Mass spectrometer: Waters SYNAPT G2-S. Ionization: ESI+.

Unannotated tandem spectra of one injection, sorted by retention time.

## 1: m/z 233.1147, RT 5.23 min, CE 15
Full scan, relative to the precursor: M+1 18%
89.981:7 130.909:6 132.902:100 133.901:7 133.913:24 137.903:9 146.112:9 149.907:26 150.915:46 151.917:17 151.924:8 152.912:8 167.919:40 168.925:14 169.925:7 176.904:9 195.912:25 209.950:7

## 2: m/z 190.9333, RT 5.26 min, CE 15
92.051:54 104.958:70 105.075:100 110.971:50 132.906:71 132.918:84 135.045:94 146.890:50 150.910:66 168.931:71

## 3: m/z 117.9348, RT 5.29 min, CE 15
118.084:100

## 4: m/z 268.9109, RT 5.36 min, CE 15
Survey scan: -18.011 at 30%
72.937:60 128.892:60 133.914:63 144.872:63 166.932:67 171.060:87 192.914:63 198.930:80 209.871:60 227.884:63 230.868:47 264.799:100

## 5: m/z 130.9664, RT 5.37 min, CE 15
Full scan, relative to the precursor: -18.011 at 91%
70.981:94 124.964:100

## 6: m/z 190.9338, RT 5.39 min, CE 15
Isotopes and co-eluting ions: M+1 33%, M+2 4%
55.904:62 88.961:51 97.972:35 107.051:44 124.944:40 132.904:34 135.045:100 137.062:47 139.911:40 149.996:66 150.192:51 150.916:43 151.841:37 151.884:47 155.899:41 165.898:38 168.921:38 174.127:46

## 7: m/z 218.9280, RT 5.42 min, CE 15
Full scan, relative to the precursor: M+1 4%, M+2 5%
92.051:42 115.053:48 118.922:28 120.953:24 138.964:100 142.069:39 148.938:39 151.924:34 161.111:28 163.959:57 177.087:43 202.913:34 204.073:24

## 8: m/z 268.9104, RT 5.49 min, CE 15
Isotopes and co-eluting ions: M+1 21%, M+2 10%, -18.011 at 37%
79.054:23 99.857:18 114.986:40 152.918:36 155.858:49 157.891:20 160.883:27 165.914:27 179.038:23 185.928:44 189.867:23 192.870:65 211.107:44 211.886:27 212.867:38 228.892:36 229.881:21 253.839:100

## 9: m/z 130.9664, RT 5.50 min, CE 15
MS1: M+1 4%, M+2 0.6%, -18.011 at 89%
60.739:100

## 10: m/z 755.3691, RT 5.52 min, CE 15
51.945:65 221.076:56 226.039:47 291.150:100 384.395:48 402.178:50 407.651:88 519.239:56 564.772:58 649.212:60 652.320:80 696.839:66 700.339:54 704.354:63 742.383:51 748.018:72 750.866:73 755.373:58

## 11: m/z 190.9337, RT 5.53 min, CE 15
107.052:95 112.922:40 132.906:100 133.065:67 135.045:35 136.139:35 142.927:83 150.913:73 168.920:98

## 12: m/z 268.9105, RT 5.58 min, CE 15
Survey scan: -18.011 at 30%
58.083:21 70.935:32 85.049:21 122.042:33 134.032:34 148.957:21 150.913:29 156.818:22 166.930:26 169.871:47 178.900:21 181.200:33 181.985:21 191.207:26 198.788:31 205.982:63 213.870:100 262.235:28

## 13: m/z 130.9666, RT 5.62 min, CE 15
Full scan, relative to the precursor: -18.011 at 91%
97.955:100

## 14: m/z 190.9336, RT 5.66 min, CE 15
55.083:23 97.910:40 99.098:100 105.977:22 107.008:28 110.052:31 112.955:27 115.157:52 119.886:38 132.020:21 132.903:47 135.045:40 150.915:24 160.983:99 165.200:24 170.047:21 174.118:27 182.069:37

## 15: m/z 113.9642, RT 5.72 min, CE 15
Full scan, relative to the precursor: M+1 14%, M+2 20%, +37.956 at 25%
62.975:100 67.891:96 72.923:48 82.877:79 91.108:62 92.098:76 93.038:86 100.871:59 105.869:83 113.964:52

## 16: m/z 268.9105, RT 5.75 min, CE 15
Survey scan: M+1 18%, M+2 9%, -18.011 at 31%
100.927:38 130.910:74 133.066:44 139.868:66 145.912:59 148.926:38 150.195:62 150.908:49 151.921:38 187.878:44 190.872:69 201.860:59 209.938:54 211.260:51 215.151:100 221.741:44 226.112:46 227.864:62

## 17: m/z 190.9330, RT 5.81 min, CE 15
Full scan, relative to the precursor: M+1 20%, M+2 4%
72.936:20 107.051:41 132.905:24 135.019:34 135.046:100 149.099:23 164.171:53

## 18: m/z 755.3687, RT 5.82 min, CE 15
60.046:69 90.977:51 110.071:70 139.047:50 140.081:70 213.091:87 241.084:100 266.080:47 326.145:46 349.033:56 387.130:54 546.781:99 633.044:84 676.338:49 680.995:61 683.352:53 695.444:73 730.918:60

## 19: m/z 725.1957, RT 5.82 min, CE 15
86.099:100 141.099:55 169.098:51 181.111:37 296.130:52 444.139:35 539.278:42 557.280:39 559.534:39 575.234:41 580.582:75 597.077:33 616.763:33 620.821:35 657.989:49 674.839:48 714.383:52 723.330:33

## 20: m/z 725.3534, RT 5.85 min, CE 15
91.122:100 121.106:53 122.056:92 127.112:92 190.143:56 231.095:63 260.080:46 277.276:54 503.259:84 612.200:50 644.571:64 659.321:74 661.499:60 663.760:81 667.352:60 692.360:56 719.118:81 725.354:79

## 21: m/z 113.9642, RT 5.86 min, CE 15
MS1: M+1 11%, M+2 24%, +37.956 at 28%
100.697:100

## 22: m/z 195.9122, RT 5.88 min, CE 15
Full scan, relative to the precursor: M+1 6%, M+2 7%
70.945:53 72.939:43 97.066:42 97.969:36 132.909:68 171.092:100

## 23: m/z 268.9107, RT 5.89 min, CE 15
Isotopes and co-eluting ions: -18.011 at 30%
70.957:43 86.098:76 104.060:80 124.021:41 137.872:37 139.866:78 155.004:35 177.168:39 183.937:47 190.926:76 199.050:70 206.824:37 210.067:43 210.880:36 210.885:100 211.878:47 226.875:49 227.890:82

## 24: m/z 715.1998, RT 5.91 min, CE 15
84.046:19 96.111:15 226.097:15 354.104:15 581.805:16 599.834:17 602.332:19 614.556:15 624.327:16 635.090:15 643.308:16 659.491:28 667.839:22 693.513:33 702.850:16 704.254:14 708.854:15 715.205:100

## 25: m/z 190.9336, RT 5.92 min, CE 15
107.051:26 113.963:20 128.064:25 132.901:31 135.045:100 139.979:20 150.918:53 175.791:15 175.920:21

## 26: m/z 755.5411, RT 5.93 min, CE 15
124.028:53 184.077:38 186.090:46 221.076:42 233.018:42 239.854:75 339.800:37 471.218:36 574.792:34 580.746:49 617.344:42 649.260:38 669.869:38 682.597:63 687.853:38 694.860:100 712.036:38 717.675:35

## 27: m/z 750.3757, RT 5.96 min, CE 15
143.123:41 183.114:54 255.135:45 297.932:40 375.206:46 434.195:53 436.287:41 450.727:39 453.194:44 468.255:52 473.241:42 631.598:41 636.330:67 638.968:52 643.307:35 700.015:100 714.163:45 743.365:35

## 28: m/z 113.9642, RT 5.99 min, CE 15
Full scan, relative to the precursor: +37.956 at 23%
54.985:100 69.934:35 72.910:28 76.963:35 77.022:37 91.897:49 101.127:26 104.038:39

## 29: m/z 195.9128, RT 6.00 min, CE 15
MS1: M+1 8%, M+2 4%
72.937:73 72.941:36 73.031:100 108.056:83 113.966:51 121.950:91 138.950:68 156.010:46 178.902:97 186.095:66 187.078:40

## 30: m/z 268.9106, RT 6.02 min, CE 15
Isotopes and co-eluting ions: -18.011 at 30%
72.937:48 91.055:43 95.966:36 122.990:34 130.908:34 151.907:26 166.932:40 171.936:33 173.135:53 185.074:45 191.952:34 192.865:32 205.895:42 205.976:28 208.900:100 210.881:36 228.891:28 231.128:38

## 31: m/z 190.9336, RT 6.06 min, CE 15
75.024:100 107.053:56 121.082:42 131.912:42 132.901:19 132.905:79 136.153:36 147.069:49 166.075:47 169.142:40

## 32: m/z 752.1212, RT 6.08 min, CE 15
94.068:44 185.093:43 201.068:43 214.084:38 246.164:43 290.083:45 415.087:45 520.947:60 596.518:41 642.298:36 665.684:43 720.952:51 731.848:37 736.092:39 745.866:55 749.743:37 750.543:100 750.559:38

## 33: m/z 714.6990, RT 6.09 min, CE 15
84.044:48 84.082:56 86.097:78 129.103:66 180.115:49 222.766:48 338.008:47 380.854:55 548.288:44 557.820:44 636.123:55 654.016:57 676.990:57 680.661:54 693.548:100 699.351:50 709.361:50 714.697:65

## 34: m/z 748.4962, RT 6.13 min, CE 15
88.022:61 571.296:53 633.571:46 648.008:43 650.895:48 667.587:56 714.148:46 722.379:59 723.234:49 725.237:55 725.366:72 736.858:46 740.746:71 741.271:87 745.274:100 745.872:52 746.262:87 746.746:64

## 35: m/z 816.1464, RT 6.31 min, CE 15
70.066:37 86.097:70 110.070:60 120.082:87 129.069:60 136.076:65 184.073:100 370.228:37 411.229:39 578.770:58 584.554:48 628.320:46 696.658:47 711.000:39 754.596:40 790.554:38 793.041:52 802.695:58

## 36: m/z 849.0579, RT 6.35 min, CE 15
110.072:100 120.080:67 129.104:86 199.220:89 660.678:63 712.507:68 789.743:67 807.845:91 813.211:83 814.510:72 815.845:60 819.409:71 840.279:60 841.405:86 842.342:73 845.954:95 846.828:95 847.409:78

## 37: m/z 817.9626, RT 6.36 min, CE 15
72.083:36 120.081:55 184.074:100 318.674:32 354.688:37 556.044:39 561.306:33 643.310:33 712.934:38 742.002:42 745.425:33 754.153:37 772.941:57 782.022:40 783.037:47 791.740:57 800.627:45 806.713:54

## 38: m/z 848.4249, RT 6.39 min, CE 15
51.919:100 65.975:45 67.077:60 72.025:67 75.078:47 86.047:55 93.900:51 103.907:99 107.112:67 126.857:49 135.090:50 140.061:40 344.184:45 784.612:41 795.902:44 818.813:68 836.171:40 842.592:64

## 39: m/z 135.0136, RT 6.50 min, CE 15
73.157:6 92.577:9 125.984:100

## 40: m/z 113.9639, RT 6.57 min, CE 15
60.121:20 60.266:100

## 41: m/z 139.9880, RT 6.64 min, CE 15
59.932:100 101.064:49 106.991:47 128.063:31

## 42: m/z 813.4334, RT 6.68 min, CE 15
84.082:3 86.097:9 120.081:4 125.001:3 129.104:3 184.074:100 185.079:5 186.079:3 398.351:9 437.176:3 537.527:2 654.987:2 678.849:2 686.351:3 758.056:3 779.377:4 784.968:3 803.912:3

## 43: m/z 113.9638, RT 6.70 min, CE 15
59.660:100

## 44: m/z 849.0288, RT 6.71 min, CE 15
86.096:51 442.477:68 518.273:47 555.241:47 631.636:57 675.978:58 780.396:74 783.899:57 795.994:87 805.803:64 809.083:47 818.834:97 823.836:57 830.154:49 831.914:95 836.436:100 838.483:57 840.705:86

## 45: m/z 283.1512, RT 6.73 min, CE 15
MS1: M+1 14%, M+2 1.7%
52.023:26 60.064:52 66.997:25 67.990:47 70.084:64 71.994:22 72.885:23 73.941:22 91.030:65 93.120:43 98.079:59 119.947:28 136.163:23 148.129:59 150.189:70 180.941:25 184.890:28 283.152:100

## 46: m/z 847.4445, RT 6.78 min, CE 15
120.079:83 129.102:69 184.076:82 279.275:63 419.186:84 452.227:80 467.258:66 524.264:69 553.783:70 553.795:87 609.306:81 612.289:87 757.622:69 770.073:97 786.380:90 803.636:70 828.393:67 834.419:100

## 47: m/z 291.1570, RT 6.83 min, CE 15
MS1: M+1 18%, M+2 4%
53.996:30 92.035:26 95.019:31 109.946:39 128.067:24 132.888:24 137.977:37 159.009:34 165.974:24 192.797:24 207.885:62 211.069:21 236.143:24 251.076:24 251.876:21 274.215:32 291.155:100 291.160:29

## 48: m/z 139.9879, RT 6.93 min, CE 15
98.960:100

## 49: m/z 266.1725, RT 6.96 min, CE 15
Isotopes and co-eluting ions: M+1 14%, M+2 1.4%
63.956:25 71.919:34 76.946:41 83.947:34 84.958:56 96.007:37 96.891:32 129.007:33 132.012:62 134.036:29 156.892:47 173.814:100 177.018:30 186.194:27 194.190:35 198.190:45 210.833:29 266.172:40

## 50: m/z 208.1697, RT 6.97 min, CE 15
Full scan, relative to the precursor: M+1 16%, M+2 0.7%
74.024:100 83.939:20 105.036:17 124.964:15 132.902:58 141.068:16 150.904:22 152.059:25 155.022:28 163.041:16 166.986:70 167.919:20 173.136:18 174.918:30 184.103:25 185.931:20 192.103:42 194.085:28

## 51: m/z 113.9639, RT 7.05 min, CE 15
54.860:100

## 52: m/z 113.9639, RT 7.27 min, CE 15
114.066:100

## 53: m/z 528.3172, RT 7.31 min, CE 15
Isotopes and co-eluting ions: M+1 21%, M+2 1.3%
125.100:1 167.880:2 177.872:1 268.844:1 287.300:1 302.677:2 371.840:1 410.102:1 417.248:2 456.737:2 462.273:2 477.269:1 479.185:1 489.274:2 491.755:2 493.758:1 521.335:4 528.319:100

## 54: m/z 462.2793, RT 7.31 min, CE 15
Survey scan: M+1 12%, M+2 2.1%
126.023:2 147.136:2 195.118:2 233.013:2 289.255:2 294.344:2 303.194:2 315.180:2 343.164:2 349.057:2 359.117:2 373.773:2 393.319:2 413.963:2 415.815:3 425.163:3 433.753:2 462.276:100

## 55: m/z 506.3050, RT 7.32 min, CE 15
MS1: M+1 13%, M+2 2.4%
120.040:2 124.044:1 124.998:2 127.038:1 230.146:1 262.863:1 331.227:1 338.730:2 372.801:1 418.766:1 447.287:1 463.187:2 464.927:1 466.502:1 479.997:1 480.068:1 491.669:1 506.305:100

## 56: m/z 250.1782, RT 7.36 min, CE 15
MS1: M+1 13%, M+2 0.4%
53.038:64 67.982:63 69.962:53 75.024:69 75.942:71 75.973:47 80.885:49 82.043:57 85.950:72 111.003:70 118.954:47 122.147:54 132.904:100 140.911:50 149.907:84 150.914:57 151.163:59 167.918:73

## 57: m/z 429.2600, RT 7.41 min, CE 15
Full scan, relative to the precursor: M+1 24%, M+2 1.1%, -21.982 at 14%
83.085:54 91.055:43 117.959:44 125.000:98 165.032:54 191.020:41 204.829:56 212.753:100 230.038:46 261.113:48 270.813:70 284.295:48 287.187:65 289.835:52 323.783:67 356.241:48 391.724:59 414.784:43

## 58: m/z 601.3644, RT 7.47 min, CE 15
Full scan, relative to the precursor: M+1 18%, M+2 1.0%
70.884:2 89.062:1 155.014:1 294.179:2 356.318:1 368.829:1 400.713:1 426.201:1 469.192:1 471.749:1 503.991:1 505.710:1 518.764:1 569.976:1 570.001:1 585.360:1 599.767:1 601.365:100

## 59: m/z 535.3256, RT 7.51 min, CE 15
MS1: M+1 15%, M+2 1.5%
78.901:1 184.915:1 251.935:1 271.230:1 315.946:12 338.415:1 365.731:1 373.220:1 388.951:1 389.221:1 411.937:1 418.988:1 470.320:1 478.887:1 491.228:2 493.418:1 495.301:1 535.326:100

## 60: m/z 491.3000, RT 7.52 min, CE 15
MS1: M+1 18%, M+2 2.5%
106.109:2 141.051:1 209.068:1 295.870:2 298.713:1 315.195:1 323.102:2 361.160:1 393.219:1 429.228:2 440.486:2 446.955:4 453.269:2 465.358:1 471.946:1 474.339:1 488.149:2 491.300:100
